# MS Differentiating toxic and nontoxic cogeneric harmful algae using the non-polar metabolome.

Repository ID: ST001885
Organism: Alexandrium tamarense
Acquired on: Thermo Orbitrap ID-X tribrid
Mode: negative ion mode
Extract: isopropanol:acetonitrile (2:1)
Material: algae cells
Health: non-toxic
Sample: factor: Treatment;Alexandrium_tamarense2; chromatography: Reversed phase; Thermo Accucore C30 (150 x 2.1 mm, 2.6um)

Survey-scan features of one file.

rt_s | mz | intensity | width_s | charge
115 | 869.548 | 5.3e5 | 6 | 1
115 | 440.196 | 4.5e5 | 6 | -
115 | 866.567 | 3.7e5 | 4 | -
115 | 385.332 | 3.5e5 | 12 | -
115 | 715.413 | 2.3e5 | 2 | -
115 | 255.197 | 1.9e5 | 3 | -
115 | 935.465 | 1.9e5 | 2 | -
115 | 717.407 | 1.2e6 | 4 | 1
115 | 823.542 | 6.0e5 | 6 | 1
115 | 445.188 | 2.4e5 | 4 | -
115 | 355.249 | 2.3e5 | 7 | -
116 | 711.399 | 6.5e5 | 6 | 1
116 | 1001.387 | 2.4e5 | 3 | -
116 | 173.436 | 2.3e5 | 4 | -
116 | 449.222 | 2.1e5 | 4 | -
116 | 337.205 | 1.1e6 | 4 | 1
116 | 445.273 | 1.1e6 | 8 | 1
116 | 311.223 | 2.2e5 | 4 | -
116 | 269.176 | 1.6e5 | 6 | -
117 | 354.273 | 8.6e5 | 10 | -
117 | 307.195 | 7.1e5 | 6 | -
117 | 367.231 | 3.2e5 | 2 | -
117 | 241.145 | 2.0e5 | 3 | -
117 | 341.212 | 9.9e5 | 4 | 1
117 | 264.161 | 4.9e5 | 8 | -
117 | 463.238 | 4.5e5 | 4 | -
117 | 373.111 | 4.3e5 | 2 | -
118 | 325.275 | 2.6e5 | 10 | -
118 | 231.932 | 2.5e5 | 17 | -
118 | 299.259 | 2.3e5 | 6 | -
118 | 757.474 | 2.3e5 | 4 | -
118 | 851.447 | 2.2e5 | 3 | -
118 | 381.243 | 5.4e5 | 4 | -
118 | 559.327 | 4.2e5 | 13 | -
118 | 543.334 | 2.8e5 | 7 | -
119 | 273.187 | 9.5e5 | 4 | 1
119 | 588.375 | 6.1e5 | 5 | 1
119 | 305.179 | 4.0e5 | 10 | -
119 | 393.301 | 2.7e5 | 12 | -
119 | 740.467 | 2.3e5 | 13 | -
119 | 586.440 | 1.6e5 | 3 | -
119 | 477.254 | 5.2e5 | 4 | -
119 | 539.321 | 2.4e5 | 4 | -
119 | 447.289 | 2.0e5 | 6 | -
119 | 825.501 | 1.5e5 | 6 | -
120 | 524.337 | 5.8e5 | 4 | -
120 | 602.352 | 4.1e5 | 6 | -
120 | 716.393 | 3.8e5 | 7 | 2
120 | 424.352 | 2.7e5 | 3 | -
120 | 429.286 | 2.5e5 | 7 | -
120 | 337.275 | 2.0e5 | 10 | -
120 | 691.443 | 1.9e5 | 7 | -
120 | 914.694 | 1.7e5 | 4 | -
121 | 762.944 | 1.0e6 | 4 | -
121 | 1164.722 | 3.2e5 | 4 | -
121 | 531.311 | 3.1e5 | 8 | -
121 | 807.527 | 1.9e5 | 5 | -
121 | 315.218 | 3.9e5 | 4 | -
121 | 1165.724 | 3.8e5 | 2 | -
121 | 421.260 | 2.7e5 | 7 | -
121 | 1514.103 | 2.6e5 | 2 | -
122 | 615.447 | 2.6e5 | 4 | -
122 | 709.384 | 5.5e5 | 5 | -
122 | 754.483 | 2.6e5 | 5 | -
123 | 594.385 | 7.7e5 | 4 | -
123 | 479.339 | 6.5e5 | 17 | -
123 | 381.232 | 6.2e5 | 3 | -
123 | 491.269 | 5.9e5 | 4 | -
123 | 543.391 | 5.3e5 | 14 | -
123 | 459.289 | 4.4e5 | 6 | -
123 | 769.474 | 3.9e5 | 8 | -
123 | 691.479 | 2.5e5 | 3 | -
123 | 666.430 | 2.0e5 | 14 | -
123 | 507.370 | 1.2e6 | 13 | -
123 | 485.349 | 1.1e6 | 15 | -
123 | 521.386 | 8.5e5 | 15 | 1
123 | 285.244 | 8.4e5 | 4 | -
123 | 333.220 | 4.6e5 | 5 | -
123 | 684.441 | 4.4e5 | 4 | -
123 | 949.481 | 4.3e5 | 4 | -
123 | 517.331 | 4.1e5 | 9 | -
123 | 628.414 | 3.8e5 | 6 | -
123 | 600.419 | 3.5e5 | 12 | -
123 | 463.344 | 3.4e5 | 8 | -
123 | 754.519 | 3.1e5 | 4 | -
123 | 680.446 | 2.8e5 | 7 | -
123 | 435.312 | 2.8e5 | 4 | -
124 | 414.331 | 8.8e5 | 7 | -
124 | 425.258 | 8.7e5 | 3 | -
124 | 612.419 | 6.4e5 | 14 | -
124 | 618.385 | 4.1e5 | 6 | -
124 | 329.233 | 3.8e5 | 3 | -
124 | 580.393 | 3.2e5 | 12 | -
124 | 494.358 | 2.9e5 | 11 | -
124 | 561.356 | 2.9e5 | 6 | -
124 | 887.482 | 2.1e5 | 4 | -
124 | 341.306 | 7.2e5 | 6 | -
124 | 397.260 | 3.8e5 | 4 | -
124 | 809.436 | 3.6e5 | 4 | -
124 | 231.932 | 3.3e5 | 4 | -
124 | 401.254 | 2.8e5 | 6 | -
124 | 867.548 | 2.4e5 | 4 | -
125 | 683.200 | 1.1e6 | 4 | 1
125 | 541.249 | 1.0e6 | 4 | -
125 | 386.197 | 6.1e5 | 3 | -
125 | 461.304 | 5.0e5 | 7 | -
125 | 685.453 | 5.0e5 | 14 | -
125 | 560.380 | 4.4e5 | 3 | -
125 | 375.127 | 3.9e5 | 2 | -
125 | 558.409 | 2.9e5 | 8 | -
126 | 695.474 | 1.1e6 | 10 | 1
126 | 655.205 | 8.8e5 | 3 | 1
126 | 582.409 | 8.4e5 | 12 | -
126 | 512.368 | 8.4e5 | 14 | -
126 | 767.495 | 7.2e5 | 10 | -
126 | 739.464 | 5.0e5 | 24 | -
126 | 489.336 | 4.5e5 | 6 | -
126 | 628.451 | 4.4e5 | 12 | -
126 | 740.504 | 3.6e5 | 12 | -
126 | 881.564 | 3.3e5 | 8 | -
126 | 601.432 | 3.0e5 | 8 | -
126 | 637.432 | 1.3e6 | 15 | 1
126 | 681.458 | 1.2e6 | 10 | -
126 | 683.474 | 1.1e6 | 20 | 1
126 | 639.173 | 1.0e6 | 3 | -
126 | 653.427 | 1.0e6 | 24 | 1
126 | 623.416 | 9.9e5 | 16 | 1
126 | 399.348 | 9.8e5 | 6 | -
126 | 599.416 | 9.3e5 | 14 | -
126 | 711.469 | 8.4e5 | 14 | -
126 | 579.390 | 8.2e5 | 15 | -
126 | 585.400 | 7.7e5 | 15 | 1
126 | 670.417 | 7.2e5 | 4 | -
126 | 505.285 | 7.2e5 | 3 | -
126 | 679.442 | 6.7e5 | 8 | -
126 | 693.458 | 6.7e5 | 9 | 1
126 | 723.469 | 6.6e5 | 14 | -
126 | 469.285 | 6.3e5 | 3 | -
126 | 699.469 | 6.2e5 | 10 | -
126 | 400.315 | 6.1e5 | 9 | -
126 | 552.400 | 5.6e5 | 13 | -
126 | 656.446 | 5.0e5 | 13 | -
126 | 643.442 | 4.8e5 | 10 | -
126 | 529.412 | 4.6e5 | 12 | -
126 | 489.278 | 4.5e5 | 3 | -
126 | 629.427 | 4.3e5 | 10 | -
126 | 865.569 | 4.0e5 | 3 | -
126 | 749.484 | 3.9e5 | 10 | -
126 | 594.409 | 3.5e5 | 15 | -
126 | 823.522 | 3.4e5 | 12 | -
126 | 710.457 | 3.1e5 | 9 | -
126 | 853.532 | 2.7e5 | 12 | -
127 | 651.448 | 1.3e6 | 10 | 1
127 | 641.427 | 8.5e5 | 14 | 1
127 | 542.416 | 8.3e5 | 10 | -
127 | 493.354 | 8.0e5 | 15 | -
127 | 697.453 | 7.9e5 | 10 | 1
127 | 599.452 | 7.5e5 | 13 | -
127 | 713.484 | 7.2e5 | 10 | -
127 | 727.500 | 6.2e5 | 12 | 1
127 | 641.340 | 6.2e5 | 5 | -
127 | 737.485 | 5.8e5 | 11 | 1
127 | 685.179 | 5.7e5 | 2 | -
127 | 721.490 | 5.5e5 | 14 | -
127 | 779.495 | 4.9e5 | 9 | -
127 | 663.448 | 4.7e5 | 12 | -
127 | 651.411 | 4.7e5 | 16 | -
127 | 825.537 | 4.6e5 | 10 | -
127 | 768.535 | 4.5e5 | 8 | -
127 | 577.411 | 4.4e5 | 15 | -
127 | 793.511 | 4.3e5 | 10 | -
127 | 811.521 | 3.9e5 | 10 | -
127 | 159.975 | 3.7e5 | 7 | -
127 | 859.449 | 3.7e5 | 9 | -
127 | 723.433 | 3.6e5 | 4 | -
127 | 657.422 | 3.6e5 | 13 | -
127 | 765.480 | 3.6e5 | 17 | -
127 | 851.553 | 3.3e5 | 6 | -
127 | 391.252 | 3.2e5 | 2 | -
127 | 643.479 | 2.9e5 | 12 | -
127 | 669.458 | 1.3e6 | 10 | 1
127 | 613.432 | 1.2e6 | 13 | -
127 | 709.490 | 1.0e6 | 10 | 1
127 | 627.447 | 1.0e6 | 12 | -
127 | 621.437 | 9.4e5 | 10 | 1
127 | 537.329 | 8.8e5 | 3 | -
127 | 725.485 | 8.8e5 | 12 | 1
127 | 753.516 | 8.6e5 | 8 | -
127 | 739.500 | 7.6e5 | 12 | -
127 | 607.421 | 7.5e5 | 13 | 1
127 | 557.405 | 7.3e5 | 14 | -
127 | 566.414 | 7.0e5 | 7 | -
127 | 683.437 | 6.8e5 | 14 | -
127 | 765.516 | 6.4e5 | 7 | 1
127 | 528.400 | 6.3e5 | 10 | -
127 | 795.527 | 6.2e5 | 9 | -
127 | 769.511 | 5.9e5 | 12 | -
127 | 565.374 | 5.5e5 | 19 | -
127 | 807.527 | 5.1e5 | 7 | -
127 | 755.495 | 5.1e5 | 14 | -
